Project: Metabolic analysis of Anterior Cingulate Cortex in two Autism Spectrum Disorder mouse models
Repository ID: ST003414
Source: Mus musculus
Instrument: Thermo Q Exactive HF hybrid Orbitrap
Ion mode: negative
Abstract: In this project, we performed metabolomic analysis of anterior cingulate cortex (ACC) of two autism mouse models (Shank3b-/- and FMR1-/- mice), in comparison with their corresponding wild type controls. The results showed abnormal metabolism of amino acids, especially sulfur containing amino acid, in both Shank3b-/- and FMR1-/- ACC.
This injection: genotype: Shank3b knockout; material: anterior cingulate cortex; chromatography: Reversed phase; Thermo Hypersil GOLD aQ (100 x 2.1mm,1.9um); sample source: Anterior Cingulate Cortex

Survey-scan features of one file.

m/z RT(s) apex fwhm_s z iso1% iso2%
235.0448 248 1.2e5 8 - - -
164.8959 248 2.5e5 260 - - -
159.8943 249 4.1e5 251 - - -
116.9071 250 1.8e5 3 - - -
234.9081 251 1.1e5 4 - - -
235.9057 251 1.9e5 4 - - -
112.0521 251 5.6e5 83 - - -
116.9063 253 1.9e5 2 - - -
162.8940 254 6.1e5 261 - - -
116.9215 254 2.1e5 5 - - -
116.9067 254 2.0e5 1 - - -
116.9072 255 1.7e5 3 - - -
235.9127 256 1.6e5 4 - - -
116.9311 256 1.6e5 2 - - -
236.0381 256 2.5e5 10 - - -
116.9517 257 1.8e5 3 - - -
236.0434 258 1.7e5 2 - - -
116.9524 259 1.7e5 2 - - -
116.9069 259 1.9e5 2 - - -
116.9311 259 1.7e5 2 - - -
156.8953 259 3.7e5 260 - - -
235.9121 260 2.0e5 2 - - -
235.0446 260 1.4e5 3 - - -
234.9145 260 1.3e5 2 - - -
116.9076 261 1.1e5 2 - - -
116.9311 262 1.9e5 2 - - -
234.9106 263 1.5e5 6 - - -
235.9081 263 2.4e5 6 - - -
116.9510 264 1.9e5 7 - - -
236.0429 265 2.0e5 1 - - -
235.0385 265 1.3e5 2 - - -
116.9069 267 1.9e5 2 - - -
236.0397 268 2.5e5 5 - - -
116.9520 268 1.9e5 3 - - -
235.0418 268 1.6e5 3 - - -
235.9046 268 1.4e5 2 - - -
235.9116 269 2.1e5 4 - - -
234.9142 269 1.3e5 4 - - -
235.9079 270 2.5e5 4 - - -
116.9057 270 1.9e5 2 - - -
234.9106 270 1.6e5 4 - - -
236.0426 271 2.3e5 2 - - -
234.9074 271 1.1e5 2 - - -
236.0367 272 2.0e5 4 - - -
160.8932 274 4.1e5 256 - - -
235.9119 274 2.2e5 3 - - -
116.9523 274 2.0e5 7 - - -
116.9073 274 1.6e5 3 - - -
234.9144 274 1.4e5 3 - - -
236.0428 275 2.0e5 4 - - -
235.9051 275 1.9e5 3 - - -
234.9077 275 1.1e5 3 - - -
236.0395 276 2.6e5 6 - - -
190.0548 277 2.2e5 14 - - -
121.0300 278 6.7e5 8 - - -
116.9056 278 2.0e5 4 - - -
235.9119 279 1.9e5 1 - - -
116.9072 279 1.6e5 1 - - -
235.0446 279 1.2e5 3 - - -
234.9146 279 1.1e5 1 - - -
234.9900 282 1.4e5 54 - - -
116.9514 283 2.3e5 9 1 11 -
234.9818 283 1.9e5 3 - - -
164.1094 283 1.4e5 9 - - -
327.0165 284 1.1e5 12 - - -
341.0322 284 1.1e6 13 - - -
116.9070 284 2.2e5 6 - - -
342.0297 284 1.7e5 12 - - -
218.8528 284 1.2e5 62 - - -
246.0754 285 1.6e5 12 - - -
147.0457 285 3.8e5 12 - - -
281.0108 285 1.7e5 13 - - -
340.0345 286 5.5e5 14 - - -
235.9098 286 2.5e5 12 - - -
280.0131 286 1.7e5 13 - - -
234.9125 286 1.6e5 12 - - -
162.9316 286 5.1e5 173 - - -
240.9092 286 2.3e5 24 - - -
164.0358 286 1.3e5 6 - - -
116.9215 287 3.2e5 4 - - -
164.1115 287 1.2e5 6 - - -
112.0521 288 5.0e5 19 - - -
116.9056 289 2.2e5 2 - - -
116.9524 290 2.2e5 1 - - -
116.9317 292 2.6e5 1 - - -
235.9063 293 2.3e5 2 - - -
236.0369 293 2.1e5 2 - - -
235.0385 293 1.3e5 7 - - -
116.9250 293 1.0e5 4 - - -
116.9054 293 2.0e5 2 - - -
234.9094 293 1.5e5 2 - - -
116.9508 294 1.7e5 1 - - -
234.9900 294 1.3e5 46 - - -
116.9068 295 2.0e5 8 - - -
116.9518 296 2.1e5 7 - - -
116.9320 297 1.8e5 2 - - -
236.0358 297 1.6e5 1 - - -
233.8678 300 5.9e5 291 - - -
116.9057 301 2.0e5 4 1 12 -
235.0382 301 1.2e5 4 - - -
235.9087 302 2.6e5 4 - - -
234.9109 302 1.6e5 4 - - -
293.1151 302 1.3e5 8 - - -
116.9309 303 2.3e5 1 - - -
116.9520 303 2.1e5 2 - - -
235.0424 303 1.6e5 19 - - -
235.9058 303 2.3e5 2 - - -
234.9083 303 1.3e5 3 - - -
121.0300 305 6.8e5 31 - - -
235.9105 306 2.6e5 10 - - -
116.9068 306 1.9e5 4 - - -
234.9132 306 1.6e5 9 - - -
232.8701 307 3.1e5 291 - - -
234.9086 308 1.4e5 6 - - -
112.0521 308 5.4e5 32 - - -
283.0692 308 2.7e5 12 1 13 -
234.8656 308 1.2e5 189 - - -
235.9059 309 2.4e5 7 - - -
235.0388 310 1.4e5 5 - - -
236.0368 310 2.2e5 3 - - -
116.9512 311 2.0e5 3 - - -
160.9392 311 1.8e5 1 - - -
383.1153 312 5.7e5 14 1 16 -
382.5512 313 1.5e5 10 - - -
234.9621 313 1.1e5 42 - - -
236.0406 314 2.7e5 6 1 11 -
116.9516 314 2.0e5 4 - - -
236.0364 315 2.3e5 5 - - -
116.9055 315 2.1e5 2 - - -
234.9125 315 1.7e5 7 - - -
235.9098 316 2.7e5 7 - - -
236.0435 316 2.0e5 3 - - -
235.0452 316 1.2e5 2 - - -
160.9392 316 1.8e5 1 - - -
116.9067 320 2.1e5 6 - - -
160.9392 320 1.8e5 4 - - -
234.9877 320 1.3e5 43 - - -
116.9521 322 2.1e5 5 - - -
235.9056 322 2.1e5 1 - - -
116.9313 322 2.2e5 1 - - -
121.0300 324 7.1e5 16 - - -
112.0521 324 5.6e5 19 - - -
236.0357 324 1.7e5 3 - - -
207.9529 325 1.1e5 300 - - -
410.8283 325 1.1e5 157 - - -
252.0885 326 2.1e5 6 1 25 -
116.9319 326 2.5e5 1 1 10 -
234.9122 326 1.7e5 8 - - -
236.0433 327 1.8e5 4 - - -
971.3127 327 3.0e5 3 2 65 -
235.0442 327 1.5e5 9 - - -
1001.3241 328 1.0e5 4 - - -
409.8304 330 1.3e5 176 - - -
121.0300 331 7.0e5 7 - - -
236.0400 331 2.8e5 21 - - -
116.9518 331 2.1e5 4 1 12 -
235.0404 331 1.7e5 8 - - -
235.9129 331 1.5e5 2 - - -
101.0612 333 5.0e5 21 - - -
234.9895 334 1.2e5 4 - - -
235.9061 334 2.5e5 6 - - -
237.9781 334 1.8e5 201 - - -
234.9884 335 1.2e5 8 - - -
971.8136 335 1.1e5 2 2 60 -
121.0300 336 7.2e5 8 - - -
116.9223 337 5.0e5 2 - - -
234.9139 338 1.5e5 7 - - -
235.9044 339 1.4e5 2 1 18 -
116.9347 339 1.1e5 3 - - -
116.9525 339 2.0e5 4 - - -
116.9066 341 2.1e5 6 - - -
234.9110 342 1.7e5 25 - - -
236.0366 342 2.2e5 7 - - -
203.0236 343 1.4e5 400 - - -
495.1026 343 4.1e5 5 2 44 -
234.9621 343 1.1e5 51 - - -
116.9508 343 1.9e5 6 - - -
992.3176 344 1.1e5 4 2 91 -
160.9392 344 2.2e5 2 - - -
269.2493 344 2.0e5 677 - - -
402.0701 345 2.8e5 4 - - -
116.9056 346 2.1e5 8 1 13 -
236.0428 346 2.3e5 1 - - -
235.0445 346 1.4e5 1 - - -
116.9067 347 2.0e5 2 - - -
116.9525 347 2.0e5 1 - - -
116.9512 347 2.0e5 2 - - -
234.9075 347 1.2e5 2 - - -
115.0405 349 4.2e5 313 1 6 -
188.0933 350 3.6e5 5 1 10 -
235.9091 350 2.7e5 24 - - -
116.9056 350 2.2e5 4 - - -
390.1351 350 1.9e5 5 1 21 -
220.0655 350 4.4e5 5 1 11 -
236.0400 352 2.8e5 23 - - -
116.9523 352 2.0e5 4 - - -
235.0415 352 1.6e5 23 - - -
115.0405 352 3.9e5 318 - - -
332.1262 352 1.3e5 5 1 18 -
116.9066 353 2.0e5 5 - - -
